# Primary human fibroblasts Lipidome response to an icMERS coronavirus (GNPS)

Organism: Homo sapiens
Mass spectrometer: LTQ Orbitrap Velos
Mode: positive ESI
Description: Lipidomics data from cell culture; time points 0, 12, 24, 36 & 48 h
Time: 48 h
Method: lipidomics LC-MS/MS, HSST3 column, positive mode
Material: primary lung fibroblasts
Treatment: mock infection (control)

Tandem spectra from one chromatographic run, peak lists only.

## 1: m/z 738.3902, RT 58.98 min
[184.0313,16.6]|[186.0070,4.7]|[264.2016,7.4]|[311.3213,11.7]|[361.3576,26.7]|[378.2852,80.3]|[400.2592,4.8]|[459.4047,4.7]|[482.4635,9.3]|[558.6530,37.1]|[560.6691,4.0]|[575.8792,4.6]|[576.7495,10.7]|[597.6093,11.7]|[615.7275,4.8]|[663.6187,18.0]|[664.7076,5.3]|[665.6040,14.9]|[679.6741,5.9]|[682.6003,4.4]|[695.5576,100.0]|[696.4521,6.9]|[719.9486,6.0]|[720.6779,35.0]|[721.4265,6.5].

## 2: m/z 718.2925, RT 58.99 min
[184.0632,26.0]|[339.3411,22.5]|[340.3459,25.9]|[378.3412,97.7]|[379.3100,100.0]|[380.2792,12.4]|[392.3517,11.8]|[393.3523,14.4]|[577.6231,49.4]|[699.7004,31.5]|[700.6571,8.6].

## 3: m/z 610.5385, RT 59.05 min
[221.0706,5.0]|[262.2675,4.9]|[281.0941,4.5]|[282.1072,5.0]|[283.2860,7.5]|[311.3036,7.4]|[312.3128,6.5]|[313.3344,20.5]|[314.3221,16.9]|[337.3319,7.6]|[338.3361,11.1]|[339.3349,13.3]|[340.3401,14.9]|[355.1494,67.8]|[356.1353,100.0]|[357.1227,14.5]|[372.1682,5.6]|[555.4882,14.5]|[576.6288,42.7]|[578.2191,6.8]|[592.7493,11.0]|[593.7923,19.7]|[594.6243,27.9].

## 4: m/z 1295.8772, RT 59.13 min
[325.2900,11.5]|[606.7897,25.3]|[669.4960,4.6]|[677.8226,10.5]|[692.4991,4.4]|[693.3589,21.4]|[753.7183,7.4]|[811.7048,9.0]|[814.9548,5.1]|[930.0074,11.3]|[956.7936,4.9]|[968.9789,10.3]|[993.5741,6.7]|[1026.9711,8.3]|[1036.2441,9.8]|[1048.3732,7.5]|[1092.0162,6.3]|[1093.0476,100.0]|[1107.9672,4.7]|[1109.8833,7.0]|[1126.9495,4.8]|[1133.1807,7.4]|[1149.6477,4.1]|[1158.8552,11.2]|[1177.0480,6.9]|[1205.9084,12.4]|[1215.3151,17.8]|[1218.2395,6.2]|[1237.2963,14.0]|[1257.4308,6.9]|[1278.3181,39.5]|[1284.1462,5.9].

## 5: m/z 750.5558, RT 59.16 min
[184.0779,25.0]|[185.1803,8.1]|[186.1608,4.6]|[359.3065,14.4]|[361.4015,16.9]|[364.2992,68.1]|[365.2774,4.9]|[387.3408,32.3]|[390.3780,51.0]|[392.3564,42.5]|[565.7833,4.0]|[606.8169,7.8]|[607.7053,35.0]|[608.6437,21.9]|[609.6648,100.0]|[649.6934,6.1]|[663.5081,14.6]|[707.6725,10.3]|[732.7544,31.7].

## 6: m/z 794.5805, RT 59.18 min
[184.0385,66.2]|[368.4131,12.0]|[369.4265,6.8]|[526.5009,5.4]|[614.7318,4.8]|[639.7344,5.1]|[653.6702,100.0]|[734.9202,6.6]|[735.6747,39.1]|[751.6703,22.0]|[776.8857,4.9].

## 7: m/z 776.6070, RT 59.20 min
[184.0461,89.2]|[185.0296,5.8]|[385.3159,37.2]|[392.3018,100.0]|[392.9427,5.5]|[591.6442,11.5]|[733.6281,11.4]|[758.6595,18.5].

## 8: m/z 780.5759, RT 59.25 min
[387.3865,4.5]|[388.3605,9.1]|[389.3622,5.2]|[390.3580,8.3]|[392.3758,18.3]|[393.3646,21.4]|[394.3473,9.4]|[639.6836,100.0]|[640.4539,4.3]|[721.5688,4.2]|[762.7103,9.0].

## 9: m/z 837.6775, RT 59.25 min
[184.0414,85.2]|[184.8895,5.9]|[652.6504,29.0]|[654.6888,19.4]|[777.6954,9.8]|[778.6630,100.0]|[779.6824,4.1]|[819.7755,25.5].

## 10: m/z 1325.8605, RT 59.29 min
[538.8016,4.4]|[566.7363,8.4]|[605.5601,8.2]|[663.5894,4.8]|[702.6830,7.3]|[760.7673,36.5]|[788.8036,100.0]|[805.0345,7.3]|[846.9045,10.2]|[947.7948,7.3]|[955.8560,5.8]|[994.1377,12.7]|[1012.2285,6.0]|[1040.0792,5.5]|[1056.0282,7.1]|[1082.0223,4.2]|[1087.0400,12.6]|[1113.9144,7.0]|[1140.0323,4.6]|[1143.3496,4.1]|[1200.7064,5.3]|[1228.3060,4.8]|[1280.1782,9.3]|[1294.4897,5.0]|[1308.3168,26.5].

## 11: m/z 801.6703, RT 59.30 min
[184.0657,100.0]|[185.0546,27.5]|[186.1028,8.1]|[742.6257,14.3]|[758.6837,23.6]|[783.8505,25.7].

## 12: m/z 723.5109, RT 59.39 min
[102.0912,13.4]|[105.0670,4.6]|[146.9811,23.0]|[155.0417,5.5]|[184.0727,100.0]|[185.0766,32.8]|[186.0777,28.7]|[322.0807,5.5]|[330.3567,5.6]|[340.3184,14.4]|[373.0370,11.8]|[397.1194,5.1]|[401.1734,5.1]|[402.7546,5.3]|[452.9940,5.4]|[520.9133,5.4]|[564.9999,4.9]|[611.4167,7.6]|[617.8986,7.1]|[654.3503,5.6]|[658.6017,5.5]|[667.4820,15.0].
